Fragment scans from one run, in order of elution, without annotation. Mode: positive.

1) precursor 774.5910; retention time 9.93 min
strong (>30%): 184.0739 756.5527 757.5571
medium (5-30%): 185.0764 758.5651 759.5673

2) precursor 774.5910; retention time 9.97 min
strong (>30%): 184.0741 756.5542 757.5562
medium (5-30%): 185.0771 758.5652 759.5671

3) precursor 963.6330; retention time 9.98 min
strong (>30%): 371.1654 796.5464 877.6190 881.5264
medium (5-30%): 533.4631 797.5475

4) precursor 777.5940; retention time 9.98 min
strong (>30%): 184.0737 758.5662 759.5719
medium (5-30%): 185.0768 595.4684 597.4848 719.4663 720.4626 721.4811 760.5751
weak (<5%): 186.0733 761.5753

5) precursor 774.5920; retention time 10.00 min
strong (>30%): 184.0741 756.5532 757.5571
medium (5-30%): 185.0768 758.5635 759.5688

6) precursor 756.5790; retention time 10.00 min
strong (>30%): 184.0739
medium (5-30%): 185.0770

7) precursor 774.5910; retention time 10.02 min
strong (>30%): 184.0742 756.5546 757.5577
medium (5-30%): 185.0771 758.5638 759.5682

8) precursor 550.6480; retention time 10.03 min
strong (>30%): 313.1813
medium (5-30%): 314.1850 371.1617 385.1779 509.3150 509.3640 510.3326 511.3293

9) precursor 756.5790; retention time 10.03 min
strong (>30%): 184.0739
medium (5-30%): 185.0766

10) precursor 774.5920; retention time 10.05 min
strong (>30%): 184.0740 756.5532 757.5568
medium (5-30%): 185.0774 758.5627 759.5662

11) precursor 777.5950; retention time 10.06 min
strong (>30%): 184.0740 758.5644 759.5670
medium (5-30%): 185.0779 595.4703 597.4788 597.5053 719.4574 720.4765 721.4825 760.5741
weak (<5%): 186.0782 722.4871 761.5864

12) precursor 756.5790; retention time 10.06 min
strong (>30%): 184.0741
medium (5-30%): 185.0773

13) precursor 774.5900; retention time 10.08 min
strong (>30%): 184.0741 756.5535 757.5574
medium (5-30%): 185.0767 758.5656 759.5693
weak (<5%): 611.4673 612.4698

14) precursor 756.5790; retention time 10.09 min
strong (>30%): 184.0737
medium (5-30%): 185.0767

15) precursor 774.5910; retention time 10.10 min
strong (>30%): 184.0739 756.5529 757.5555
medium (5-30%): 185.0767 758.5644 759.5708
weak (<5%): 611.4658 612.4701

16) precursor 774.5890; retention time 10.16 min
strong (>30%): 184.0740 756.5535 757.5568
medium (5-30%): 758.5640
weak (<5%): 185.0773 611.4657 612.4734 759.5712

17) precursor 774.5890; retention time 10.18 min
strong (>30%): 184.0738 756.5539 757.5561
medium (5-30%): 758.5635 759.5676
weak (<5%): 185.0771

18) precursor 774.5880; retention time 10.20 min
strong (>30%): 184.0737 756.5533 757.5557
medium (5-30%): 185.0781 758.5621 759.5646

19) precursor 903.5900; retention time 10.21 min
strong (>30%): 575.2643 576.2673 606.2847 607.2836 609.2376 625.2632 627.2493 661.2983 822.5632 885.5514 886.5578 887.5587
medium (5-30%): 606.2529 821.5891

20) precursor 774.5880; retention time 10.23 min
strong (>30%): 184.0737 756.5524 757.5551
medium (5-30%): 185.0767 758.5629 759.5663

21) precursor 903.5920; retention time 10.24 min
strong (>30%): 520.2496 575.2653 576.2697 591.2588 606.2867 609.2350 625.2643 626.2673 661.2980 821.5985 885.5498 886.5597 887.5648
medium (5-30%): 822.5669

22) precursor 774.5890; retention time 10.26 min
strong (>30%): 184.0739 756.5535 757.5563
medium (5-30%): 185.0766 758.5645 759.5653

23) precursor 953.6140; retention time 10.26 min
strong (>30%): 953.5798
medium (5-30%): 953.6732
weak (<5%): 952.4928 952.5465 952.6459 953.4524

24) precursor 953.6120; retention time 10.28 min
strong (>30%): 953.5811
medium (5-30%): 953.6753
weak (<5%): 952.5145 952.5716 952.6724 953.4738

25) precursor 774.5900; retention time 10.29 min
strong (>30%): 184.0738 756.5530 757.5557
medium (5-30%): 185.0766 758.5630
weak (<5%): 759.5648

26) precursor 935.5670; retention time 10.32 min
strong (>30%): 839.5657 840.5720
medium (5-30%): 313.2732 577.5292 605.2519 606.2202 606.2454 607.2432 657.2575 852.6381 853.4521 880.7439 917.5340 918.5490

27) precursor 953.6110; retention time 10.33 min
strong (>30%): 63.9166 116.8419

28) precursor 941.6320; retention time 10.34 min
strong (>30%): 553.3704 553.3932 665.2481

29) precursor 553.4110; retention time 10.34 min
strong (>30%): 313.1810
medium (5-30%): 263.1977 314.1837 315.1809

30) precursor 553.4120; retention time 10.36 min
strong (>30%): 313.1812
medium (5-30%): 263.1982 314.1843 315.1799

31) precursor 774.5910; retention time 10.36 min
strong (>30%): 184.0739 756.5537 757.5564
medium (5-30%): 185.0764 758.5636 759.5656

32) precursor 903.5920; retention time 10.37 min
strong (>30%): 575.2657 576.2693 599.5029 600.5097 606.2849 625.2690 661.3052 885.5493 886.5556 887.5627
medium (5-30%): 520.2458 607.2531 821.5872 822.5568

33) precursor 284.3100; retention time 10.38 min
strong (>30%): 74.9815 91.8683 136.9883 238.9256 240.2285 266.7061

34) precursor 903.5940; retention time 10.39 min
strong (>30%): 575.2661 576.2678 599.5042 600.5073 606.2830 607.2869 625.2662 661.3005 885.5553 886.5480 886.5837 887.5732
medium (5-30%): 520.2500 662.3044

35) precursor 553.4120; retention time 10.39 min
strong (>30%): 313.1814
medium (5-30%): 314.1842 315.1792
weak (<5%): 263.1986

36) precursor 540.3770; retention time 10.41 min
strong (>30%): 62.9209 204.1464 228.1355 295.1987 312.8657 330.0791 371.1621

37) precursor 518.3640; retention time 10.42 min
strong (>30%): 518.3431 518.8449
weak (<5%): 517.3716 517.4375 518.2825 518.4100 518.4586

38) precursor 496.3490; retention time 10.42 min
strong (>30%): 89.0597 133.0870 371.1631 455.3117 457.2905

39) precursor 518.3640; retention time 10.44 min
strong (>30%): 518.3428 518.8446
weak (<5%): 517.3732 517.4442 518.4104 518.4653

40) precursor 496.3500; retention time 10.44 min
strong (>30%): 371.1608

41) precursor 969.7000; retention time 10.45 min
strong (>30%): 969.6684
weak (<5%): 969.5592 969.7626

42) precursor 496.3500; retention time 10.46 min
strong (>30%): 371.1624

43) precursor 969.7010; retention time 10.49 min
strong (>30%): 799.5329 800.5319 883.6194 884.6167

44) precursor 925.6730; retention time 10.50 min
strong (>30%): 925.6431
weak (<5%): 925.5457 925.7357

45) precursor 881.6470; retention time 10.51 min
strong (>30%): 799.5307

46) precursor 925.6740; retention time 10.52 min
strong (>30%): 839.5958

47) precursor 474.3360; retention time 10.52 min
strong (>30%): 363.1721 419.2348
medium (5-30%): 307.1093 364.1643 364.1776

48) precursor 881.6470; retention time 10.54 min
strong (>30%): 796.5496 799.5365

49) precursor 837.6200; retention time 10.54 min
strong (>30%): 837.5909
weak (<5%): 837.5032 837.6796

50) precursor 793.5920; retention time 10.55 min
strong (>30%): 737.4710

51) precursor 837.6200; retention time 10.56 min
strong (>30%): 613.4812

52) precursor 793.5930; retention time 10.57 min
strong (>30%): 793.5654
weak (<5%): 793.4806 793.6505

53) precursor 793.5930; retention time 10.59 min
strong (>30%): 793.5654
weak (<5%): 793.4811 793.6498

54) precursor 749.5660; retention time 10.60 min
strong (>30%): 749.5397
weak (<5%): 749.4578 749.6220

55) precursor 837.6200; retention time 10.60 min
strong (>30%): 613.4775 614.4864 676.5847 751.5421

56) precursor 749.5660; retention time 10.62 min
strong (>30%): 749.5394
weak (<5%): 748.5925 749.4675 749.6187

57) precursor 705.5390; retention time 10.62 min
strong (>30%): 705.5129
weak (<5%): 705.4351 705.5906

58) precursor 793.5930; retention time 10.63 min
strong (>30%): 184.0741 737.4748

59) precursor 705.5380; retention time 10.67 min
strong (>30%): 607.3914 663.4548

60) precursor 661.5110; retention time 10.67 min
strong (>30%): 551.3296 607.3907 608.3933

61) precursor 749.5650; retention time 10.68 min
strong (>30%): 669.4565

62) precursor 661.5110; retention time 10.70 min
strong (>30%): 551.3287 607.3914 608.3931
medium (5-30%): 495.2643 552.3345

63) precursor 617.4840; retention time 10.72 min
strong (>30%): 617.4611
weak (<5%): 616.4945 616.5521 617.3211 617.5339 617.5612

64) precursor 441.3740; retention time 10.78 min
strong (>30%): 156.1367 341.0197 357.1451 359.1485 399.2058 400.2177
medium (5-30%): 95.0865 358.1519 399.1696

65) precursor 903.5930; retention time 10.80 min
strong (>30%): 575.2651 576.2695 625.2648 661.3032 662.3059 885.5523 886.5597
medium (5-30%): 591.2626 593.2372 607.2595 626.2655 627.2411 869.5559 887.5659

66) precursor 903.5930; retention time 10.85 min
strong (>30%): 575.2657 576.2684 625.2666 661.2995 885.5477 886.5561
medium (5-30%): 577.2653 591.2599 607.2507 626.2657 627.2528 662.3063 869.5518 887.5544

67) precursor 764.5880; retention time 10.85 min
strong (>30%): 725.5838 726.5881
medium (5-30%): 101.0708 723.5698 727.4840 727.5925
weak (<5%): 259.2031 313.2715 333.2386 589.4908 679.4691 724.5813

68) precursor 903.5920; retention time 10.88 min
strong (>30%): 575.2657 576.2677 625.2620 661.3030 662.3060 885.5504 886.5536
medium (5-30%): 591.2612 607.2569 626.2683 627.2538 869.5512 870.5559 887.5560

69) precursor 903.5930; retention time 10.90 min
strong (>30%): 575.2649 576.2685 625.2657 661.3007 662.3060 885.5480
medium (5-30%): 591.2598 607.2572 626.2701 821.5975 869.5549 870.5645 886.5546 887.5589

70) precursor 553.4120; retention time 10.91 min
strong (>30%): 313.1811
medium (5-30%): 263.1964 314.1840 315.1787

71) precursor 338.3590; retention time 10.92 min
strong (>30%): 256.2642
medium (5-30%): 257.2670
weak (<5%): 298.3095

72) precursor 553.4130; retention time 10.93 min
strong (>30%): 313.1812
medium (5-30%): 263.1989 314.1846 315.1806

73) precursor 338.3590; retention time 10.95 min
strong (>30%): 256.2640
medium (5-30%): 257.2666

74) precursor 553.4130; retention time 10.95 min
strong (>30%): 313.1815
medium (5-30%): 263.1974 314.1837 315.1814

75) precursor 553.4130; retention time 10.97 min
strong (>30%): 313.1812
medium (5-30%): 263.1983 314.1843 315.1797

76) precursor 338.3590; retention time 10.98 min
strong (>30%): 256.2640
medium (5-30%): 257.2672
weak (<5%): 298.3113

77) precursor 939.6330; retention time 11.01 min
strong (>30%): 553.3892

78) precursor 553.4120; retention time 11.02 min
strong (>30%): 313.1809
medium (5-30%): 263.1987 314.1839 315.1785

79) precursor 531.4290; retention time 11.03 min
strong (>30%): 105.0010 345.2095
medium (5-30%): 71.0857 73.0284 83.0859 85.1017 97.1015 111.1176 123.0117 169.1954 273.1879 291.1986 346.2126
weak (<5%): 106.9974

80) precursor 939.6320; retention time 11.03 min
strong (>30%): 553.3894

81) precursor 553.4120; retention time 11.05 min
strong (>30%): 313.1812
medium (5-30%): 263.1978 314.1841 315.1798

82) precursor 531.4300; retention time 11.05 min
strong (>30%): 105.0010 345.2091
medium (5-30%): 71.0858 73.0285 85.1014 97.1014 111.1175 123.0116 169.1951 273.1884 291.1986 346.2120
weak (<5%): 83.0855 106.9971

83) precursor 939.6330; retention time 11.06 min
strong (>30%): 553.3888

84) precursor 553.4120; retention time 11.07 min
strong (>30%): 313.1811
medium (5-30%): 263.1981 314.1842 315.1801
weak (<5%): 313.2326

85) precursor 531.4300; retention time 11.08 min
strong (>30%): 105.0012 345.2098
medium (5-30%): 71.0859 73.0287 83.0860 85.1015 97.1018 111.1173 123.0117 169.1956 273.1884 291.1996 346.2124
weak (<5%): 106.0042

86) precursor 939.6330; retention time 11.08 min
strong (>30%): 553.3895

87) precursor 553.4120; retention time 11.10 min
strong (>30%): 313.1812
medium (5-30%): 263.1978 314.1845 315.1789
weak (<5%): 313.2321

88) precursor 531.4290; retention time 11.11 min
strong (>30%): 105.0010 345.2090
medium (5-30%): 71.0857 73.0284 85.1015 97.1016 111.1176 123.0117 169.1964 273.1884 291.1990 346.2117
weak (<5%): 106.0033 106.9969

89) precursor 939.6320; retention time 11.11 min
strong (>30%): 553.3887

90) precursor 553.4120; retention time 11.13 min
strong (>30%): 313.1812
medium (5-30%): 263.1980 314.1834 315.1804

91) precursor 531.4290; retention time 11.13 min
strong (>30%): 105.0009 345.2092
medium (5-30%): 71.0855 73.0284 83.0867 85.1016 97.1014 111.1167 123.0115 273.1879 291.1981 346.2117
weak (<5%): 106.0038 169.1956

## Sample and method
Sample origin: Camellia sinensis
Study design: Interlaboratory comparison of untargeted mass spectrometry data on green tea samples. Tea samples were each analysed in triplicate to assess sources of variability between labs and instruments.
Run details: material: green tea
Dataset: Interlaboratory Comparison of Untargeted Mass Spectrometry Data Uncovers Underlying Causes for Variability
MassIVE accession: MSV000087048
